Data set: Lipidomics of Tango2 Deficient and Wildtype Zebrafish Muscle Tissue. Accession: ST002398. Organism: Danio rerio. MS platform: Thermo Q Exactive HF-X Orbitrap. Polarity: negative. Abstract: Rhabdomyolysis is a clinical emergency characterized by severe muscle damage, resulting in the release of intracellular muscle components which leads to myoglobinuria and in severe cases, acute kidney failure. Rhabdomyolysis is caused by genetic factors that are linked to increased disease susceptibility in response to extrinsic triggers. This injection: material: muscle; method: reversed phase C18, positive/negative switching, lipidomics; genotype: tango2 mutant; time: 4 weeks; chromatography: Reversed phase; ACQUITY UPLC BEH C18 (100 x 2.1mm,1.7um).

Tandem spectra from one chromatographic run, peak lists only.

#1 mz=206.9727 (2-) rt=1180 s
75.0023:5
118.9923:49
125.8725:25
126.8729:3
127.8696:43
157.8627:7
159.8596:13
162.8385:19
162.9825:100
163.8465:21
174.8607:7
206.9720:27
215.9714:7

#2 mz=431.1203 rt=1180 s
143.0492:5
162.8390:4
173.0577:41
199.0375:64
215.7781:40
231.0101:5
231.0753:100
235.7932:4
279.3514:4
298.0988:4
390.9930:5
404.6711:4
411.0022:13
431.1211:16

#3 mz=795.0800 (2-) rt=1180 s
60.5824:24
127.7512:21
218.8754:100
307.1580:26
497.8828:25
514.9153:25
664.3366:32
795.0820:49
828.7670:23

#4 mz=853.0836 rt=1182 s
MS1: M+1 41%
218.9819:97
301.9566:21
360.0910:20
853.0888:100

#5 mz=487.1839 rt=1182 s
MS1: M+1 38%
73.0397:61
85.0397:6
121.8691:4
173.0580:9
219.0080:20
259.1068:100
487.1836:50

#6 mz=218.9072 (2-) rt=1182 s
60.5779:15
61.9872:41
127.8694:37
128.8699:29
129.8661:61
160.8419:40
161.8566:16
166.8655:15
170.9868:33
172.8840:22
174.9899:100
175.0366:23
184.8761:31
190.9909:17
198.9819:30
199.0003:30
201.8343:69
201.8795:29
202.8872:25
237.8558:15

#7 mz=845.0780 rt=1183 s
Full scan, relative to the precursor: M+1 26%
60.7483:12
60.7514:28
62.1652:11
78.7241:13
93.2031:13
117.3673:13
215.9347:100
215.9609:30
845.0766:34

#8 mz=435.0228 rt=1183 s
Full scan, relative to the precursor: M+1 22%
174.9561:1
195.8609:1
290.9448:1
327.0058:2
347.0115:2
395.0146:1
415.0153:3
435.0234:100

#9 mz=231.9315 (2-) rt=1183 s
51.4630:5
60.5680:10
61.3684:7
84.9378:19
86.3498:6
99.9249:68
100.9327:34
109.5193:6
113.9414:7
115.9198:44
116.9277:38
127.8696:100
128.8773:10
128.9285:7
129.9357:33
134.0465:10
142.9442:21
143.9518:38
144.9231:17
147.9464:10
156.6235:6
157.9311:9
159.0428:10
159.8594:29
160.0464:9
168.0719:7
175.9417:89
181.8973:55
183.8944:12
185.9507:16
186.8738:11
186.9175:8
186.9346:36
187.9424:57
204.8839:28
219.4519:24

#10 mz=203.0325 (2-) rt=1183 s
123.8771:5
159.0423:100
160.0459:3
160.8921:4
166.8327:4
203.0323:31
221.8426:5

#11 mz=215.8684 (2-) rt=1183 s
125.8725:100
126.8806:8
157.8626:27
170.8700:4

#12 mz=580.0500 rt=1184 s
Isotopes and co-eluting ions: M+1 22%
60.9310:1
215.0795:1
215.1384:2
215.1713:7
215.2065:2
215.2325:1
215.2618:1
242.7767:1
301.7174:1
367.0356:8
491.0478:1
531.3770:1
549.1210:1
559.0385:1
560.0425:2
580.0503:100

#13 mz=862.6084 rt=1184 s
178.8277:23
213.0152:54
219.1152:100
236.1802:28
242.9300:25
315.7013:22
765.4699:29

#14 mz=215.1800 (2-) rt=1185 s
122.8934:4
125.8725:100
126.8802:7
157.8626:29
170.8706:4
182.8586:8
194.9871:5

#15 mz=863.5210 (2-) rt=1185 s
60.5748:27
60.5777:29
62.0270:21
64.9342:18
71.5830:19
105.8291:21
155.6860:21
161.3622:20
191.0932:17
213.0148:48
219.1046:100
223.2830:19
435.0246:27

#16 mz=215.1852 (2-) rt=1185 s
122.8935:4
125.8725:100
126.8804:6
157.8625:31
166.9919:4
170.8702:4
182.8593:6
194.9872:4

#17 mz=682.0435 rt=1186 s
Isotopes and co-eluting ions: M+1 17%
143.0113:22
213.0147:40
219.0899:10
219.1161:12
229.0083:4
229.1502:5
239.0123:6
453.0335:100
650.0533:9
682.0441:50

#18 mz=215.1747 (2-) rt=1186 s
125.8725:100
126.8803:8
157.8626:27
166.9926:3
170.8707:3
182.8593:8
194.9872:4
217.0186:6

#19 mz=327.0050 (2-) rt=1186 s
58.7525:2
60.9134:4
60.9164:3
76.4510:2
77.3598:2
78.9323:2
152.8942:2
215.0958:34
240.9863:2
286.9949:8
307.0003:24
327.0054:100

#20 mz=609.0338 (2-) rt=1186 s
51.3571:6
60.5876:12
64.6191:6
126.9406:6
144.1674:7
175.1662:7
218.6947:25
326.5564:6
356.0626:6
378.8759:5
609.0331:100

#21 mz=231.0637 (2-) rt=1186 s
60.5879:3
99.9246:9
100.9327:4
115.9198:7
116.9270:6
127.8694:17
129.9354:3
132.8667:3
140.9598:26
142.9435:5
143.9511:6
144.9225:4
147.0607:5
147.9457:4
156.9550:22
159.0424:36
159.8584:5
167.0673:23
173.0577:3
175.9418:11
181.8972:7
182.9867:3
184.9501:100
186.9338:6
187.0737:8
187.9412:7
190.9929:5
202.8871:4
202.9612:4
204.8850:5
210.9808:4
210.9996:6
218.6992:8
231.0639:83

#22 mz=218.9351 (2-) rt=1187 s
60.9322:18
61.9872:18
127.8692:12
128.8701:13
129.8669:34
158.8923:12
160.8415:35
170.9875:16
174.9899:55
175.0370:18
178.9928:13
184.8761:19
198.9819:21
198.9994:13
201.8344:27
201.8791:21
202.8869:28
215.0483:100
237.8561:14

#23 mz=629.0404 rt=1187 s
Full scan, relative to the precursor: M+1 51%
69.9492:2
78.9459:2
199.0855:2
481.0079:2
609.0336:3
629.0392:100

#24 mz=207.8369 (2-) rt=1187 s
125.8725:53
127.8696:100
157.8625:14
159.8596:26
162.8387:41
163.8466:40
163.9857:3
207.8387:4
215.2476:7

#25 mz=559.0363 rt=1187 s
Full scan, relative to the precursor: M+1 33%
60.9280:3
60.9311:4
70.0473:2
191.9296:2
215.1949:3
215.2214:7
215.2577:13
351.0169:2
539.0213:3
559.0362:100

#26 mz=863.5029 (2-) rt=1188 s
60.9266:100
62.8941:35
71.8980:38
88.7502:34
115.8492:35
123.0212:37
150.9633:37
213.0147:87
230.5981:41
273.3244:39
273.4196:40
301.6534:53
499.9291:33
525.9075:41
702.5842:52

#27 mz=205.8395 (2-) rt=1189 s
125.8725:100
157.8626:28
160.8417:28
161.8495:28
162.9823:4
205.8408:3

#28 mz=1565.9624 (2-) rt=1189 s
111.9373:56
128.1296:50
136.9936:48
189.1760:45
191.5495:54
202.3507:49
209.6529:53
301.6462:80
442.7402:50
578.5052:65
710.4410:100
1464.1992:55

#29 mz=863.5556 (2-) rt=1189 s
60.9348:31
60.9379:81
69.5933:34
94.9942:28
118.0530:34
203.1858:31
213.0148:65
388.9728:34
583.2152:36
711.8632:100

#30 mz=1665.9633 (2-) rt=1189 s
121.0636:18
133.7201:15
167.9330:14
181.9284:13
218.0457:100
272.9101:15
310.8786:14
333.4029:16
485.6232:14
635.2156:17

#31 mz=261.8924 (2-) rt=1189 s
60.6117:3
99.9255:4
153.8678:4
160.8416:19
184.8767:5
202.8877:7
210.8926:11
218.0247:10
218.0504:6
219.8455:100
220.8541:7
223.8394:67
224.9086:8
225.7986:3
225.8356:11
228.9032:22
242.9197:18
243.8087:4
246.8690:39
261.8931:56
279.8567:13

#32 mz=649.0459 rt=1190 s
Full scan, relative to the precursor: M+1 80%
89.0021:1
141.9636:2
213.0154:3
218.1550:8
347.0116:2
367.0201:3
387.0276:3
435.0237:22
580.0486:2
629.0414:3
649.0466:100

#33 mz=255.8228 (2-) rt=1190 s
219.8456:100

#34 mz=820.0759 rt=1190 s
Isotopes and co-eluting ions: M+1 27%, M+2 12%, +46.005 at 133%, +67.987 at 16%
190.7758:18
195.9434:19
197.1473:17
219.0064:95
820.0723:100

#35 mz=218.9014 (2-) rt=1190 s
60.6101:18
61.9872:37
127.8697:22
128.8700:23
129.8665:56
160.8411:41
161.8562:17
170.9873:14
172.8833:21
174.9895:100
175.0368:26
178.9926:22
181.8971:15
184.8756:23
198.9815:43
199.0002:22
201.8347:75
201.8792:36
202.8869:21

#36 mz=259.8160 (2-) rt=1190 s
221.8425:100
223.8394:65
259.8171:3

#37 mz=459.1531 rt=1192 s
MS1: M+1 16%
60.9295:5
245.0912:100
459.1524:28

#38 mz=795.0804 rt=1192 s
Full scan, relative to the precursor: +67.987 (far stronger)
93.0203:18
182.9148:23
203.8344:17
218.1220:100
272.2406:19
307.7827:18
483.3204:19
795.0753:60

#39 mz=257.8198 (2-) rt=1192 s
219.8456:47
221.8426:100

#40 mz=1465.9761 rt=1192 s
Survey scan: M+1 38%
107.0759:73
331.3945:81
699.9274:95
734.8514:96
973.9041:100
1236.8857:84
